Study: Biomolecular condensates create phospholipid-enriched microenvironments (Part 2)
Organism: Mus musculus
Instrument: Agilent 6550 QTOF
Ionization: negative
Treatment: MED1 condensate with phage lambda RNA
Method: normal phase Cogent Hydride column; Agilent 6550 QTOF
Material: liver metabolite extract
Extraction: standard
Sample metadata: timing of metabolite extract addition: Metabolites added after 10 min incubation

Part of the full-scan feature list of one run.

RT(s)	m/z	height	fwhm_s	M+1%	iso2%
1369	663.839	1.3e4	73	-	-
1369	657.837	1.2e4	55	-	-
1370	466.870	2.5e4	92	-	-
1370	456.888	2.1e4	95	-	-
1370	375.903	2.0e4	98	-	-
1370	449.885	1.5e4	5	-	-
1370	646.830	1.3e4	70	-	-
1370	771.806	1.3e4	64	-	-
1370	689.835	1.1e4	52	-	-
1371	648.823	4.0e4	131	53	-
1371	168.964	3.4e4	186	-	-
1371	395.870	1.9e4	64	-	-
1371	656.837	1.3e4	63	-	-
1371	696.824	1.1e4	43	-	-
1372	187.974	3.0e4	151	-	-
1372	553.361	2.1e4	65	-	-
1372	479.872	1.9e4	67	65	-
1372	318.942	1.8e4	102	-	-
1372	370.869	1.4e4	84	-	-
1372	752.799	1.4e4	64	-	-
1372	508.881	1.3e4	73	-	-
1373	275.936	2.8e4	124	-	-
1373	605.861	2.4e4	89	-	-
1373	427.383	2.2e4	74	-	-
1373	794.807	1.8e4	86	-	-
1373	449.386	1.7e4	61	-	-
1373	614.852	1.6e4	91	-	-
1373	569.848	1.5e4	80	-	-
1373	324.918	1.4e4	75	-	-
1373	374.899	1.3e4	58	-	-
1373	376.395	1.3e4	50	-	-
1373	491.870	1.2e4	51	-	-
1373	585.862	1.1e4	63	-	-
1373	674.821	1.1e4	51	-	-
1373	354.909	1.0e4	40	-	-
1373	658.334	9.0e3	21	-	-
1373	592.349	7.5e3	18	-	-
1374	247.941	3.9e4	132	-	-
1374	293.892	3.5e4	170	-	-
1374	427.883	2.4e4	79	-	-
1374	606.862	2.4e4	92	-	-
1374	709.835	2.0e4	85	-	-
1374	510.877	1.9e4	98	-	-
1374	419.920	1.6e4	95	-	-
1374	398.865	1.2e4	47	-	-
1374	532.356	1.0e4	27	-	-
1374	622.830	9.1e3	29	-	-
1374	750.807	8.4e3	18	-	-
1374	687.823	8.2e3	15	-	-
1375	378.913	4.4e4	157	-	-
1375	601.872	4.1e4	123	-	-
1375	361.899	3.7e4	122	-	-
1375	378.944	2.5e4	119	-	-
1375	375.396	1.8e4	72	-	-
1375	479.370	1.8e4	66	-	-
1375	813.811	1.4e4	77	-	-
1375	600.874	1.4e4	82	-	-
1375	583.849	1.1e4	46	-	-
1375	547.851	8.7e3	19	-	-
1375	873.783	8.6e3	19	-	-
1375	517.858	8.4e3	15	-	-
1375	708.324	8.4e3	13	-	-
1375	612.355	8.0e3	12	-	-
1375	874.780	7.7e3	20	-	-
1375	635.332	7.7e3	14	-	-
1376	260.956	4.5e4	148	-	-
1376	666.832	4.2e4	142	-	-
1376	665.835	3.8e4	123	-	-
1376	304.927	2.5e4	136	-	-
1376	668.830	1.6e4	78	57	-
1376	530.872	1.1e4	36	-	-
1376	917.785	8.8e3	35	-	-
1376	619.870	8.0e3	16	-	-
1376	621.833	7.6e3	10	-	-
1376	435.888	7.2e3	9	-	-
1377	406.903	4.2e4	161	-	-
1377	365.930	3.8e4	157	-	-
1377	363.933	3.8e4	155	-	-
1377	796.803	3.3e4	120	64	42
1377	604.862	2.5e4	99	-	-
1377	277.932	1.9e4	100	-	-
1377	397.867	1.6e4	66	-	-
1377	438.882	1.6e4	84	-	-
1377	492.369	1.5e4	57	-	-
1377	502.373	1.2e4	61	-	-
1377	418.378	1.2e4	56	-	-
1377	673.825	1.1e4	44	-	-
1377	582.848	1.1e4	33	90	-
1377	467.870	1.1e4	39	-	-
1377	577.872	1.1e4	50	-	-
1377	261.956	8.9e3	26	-	-
1377	551.863	8.8e3	17	-	-
1377	760.811	8.7e3	21	-	-
1377	643.838	7.4e3	16	-	-
1378	407.940	3.1e4	132	-	-
1378	405.904	2.9e4	132	-	-
1378	558.863	2.5e4	99	-	-
1378	512.910	2.5e4	106	-	-
1378	363.897	2.0e4	95	-	-
1378	440.382	1.8e4	63	-	-
1378	492.868	1.8e4	61	61	-
1378	306.909	1.7e4	86	-	-
1378	557.866	1.6e4	84	-	-
1378	465.873	1.6e4	82	-	-
1378	426.884	1.5e4	29	-	-
1378	657.336	1.4e4	61	-	-
1378	418.878	1.4e4	63	-	-
1378	384.901	1.3e4	72	-	-
1378	635.836	1.0e4	22	-	-
1378	681.844	1.0e4	36	-	-
1378	718.827	9.9e3	41	-	-
1378	753.801	8.9e3	25	-	-
1378	700.818	8.8e3	23	-	-
1378	562.366	6.4e3	6	-	-
1379	690.834	3.2e4	106	-	-
1379	438.929	2.9e4	138	-	-
1379	376.910	2.8e4	122	31	-
1379	366.928	2.8e4	126	-	-
1379	455.889	2.6e4	104	-	-
1379	706.843	2.5e4	97	65	-
1379	353.910	2.3e4	91	-	-
1379	560.864	2.2e4	87	-	-
1379	591.852	2.1e4	72	-	-
1379	409.937	2.1e4	108	-	-
1379	664.837	2.1e4	83	-	-
1379	570.845	1.9e4	75	-	-
1379	496.902	1.9e4	96	-	-
1379	410.884	1.8e4	70	-	-
1379	710.836	1.7e4	76	-	-
1379	650.825	1.3e4	66	-	-
1379	612.855	1.2e4	74	54	-
1379	261.919	1.2e4	73	-	-
1379	900.777	1.2e4	68	-	-
1379	606.347	1.1e4	43	-	-
1379	457.881	1.0e4	41	-	-
1379	784.818	9.7e3	29	-	-
1379	604.350	9.5e3	31	-	-
1379	199.955	9.3e3	17	-	-
1379	566.860	8.8e3	17	-	-
1379	360.902	8.7e3	27	-	-
1379	699.819	8.7e3	23	-	-
1379	488.375	8.6e3	21	-	-
1379	584.853	8.0e3	23	-	-
1379	572.860	6.8e3	13	-	-
1380	248.939	3.4e4	127	-	-
1380	795.805	3.3e4	113	-	-
1380	694.827	2.5e4	96	60	-
1380	312.904	2.4e4	114	-	-
1380	546.847	2.3e4	85	-	-
1380	576.873	2.2e4	85	-	-
1380	285.961	2.1e4	79	-	-
1380	501.374	2.0e4	74	-	-
1380	559.865	1.8e4	84	49	-
1380	425.912	1.7e4	98	-	-
1380	553.863	1.7e4	65	49	-
1380	605.348	1.5e4	64	-	-
1380	426.907	1.4e4	25	-	-
1380	531.358	1.2e4	59	-	-
1380	899.778	1.2e4	69	-	-
1380	414.878	1.2e4	59	-	-
1380	502.883	1.2e4	61	-	-
1380	596.344	9.8e3	34	110	-
1380	255.233	9.0e3	27	-	-
1380	645.834	8.8e3	7	-	-
1380	95.980	8.6e3	11	-	-
1380	918.784	8.0e3	20	-	-
1380	156.946	7.7e3	26	-	-
1380	627.862	6.7e3	6	-	-
1380	715.830	6.6e3	5	-	-
1381	156.003	2.7e4	260	-	-
1381	383.904	2.7e4	105	-	-
1381	278.929	2.2e4	114	-	-
1381	501.879	2.0e4	75	-	-
1381	575.874	1.6e4	82	-	-
1381	488.876	1.5e4	74	-	-
1381	410.935	1.5e4	82	-	-
1381	291.948	1.5e4	84	-	-
1381	448.891	1.4e4	55	-	-
1381	397.912	1.2e4	31	-	-
1381	404.907	1.2e4	80	-	-
1381	405.381	1.1e4	34	-	-
1381	419.378	9.4e3	14	-	-
1381	898.781	8.5e3	20	-	-
1381	645.878	7.6e3	7	-	-
1381	574.861	6.8e3	5	-	-
1382	173.958	4.4e4	339	-	-
1382	511.913	1.7e4	92	-	-
1382	708.835	1.6e4	85	-	-
1382	293.946	1.5e4	85	-	-
1382	366.891	1.4e4	71	-	-
1382	511.876	9.8e3	47	-	-
1382	508.381	9.3e3	25	-	-
1382	568.855	7.9e3	20	-	-
1383	294.890	2.7e4	138	-	-
1383	285.989	2.6e4	80	-	-
1383	541.905	1.5e4	86	-	-
1383	662.838	1.4e4	72	-	-
1383	679.848	1.4e4	71	-	-
1383	751.802	1.3e4	66	-	-
1383	810.816	1.2e4	75	-	-
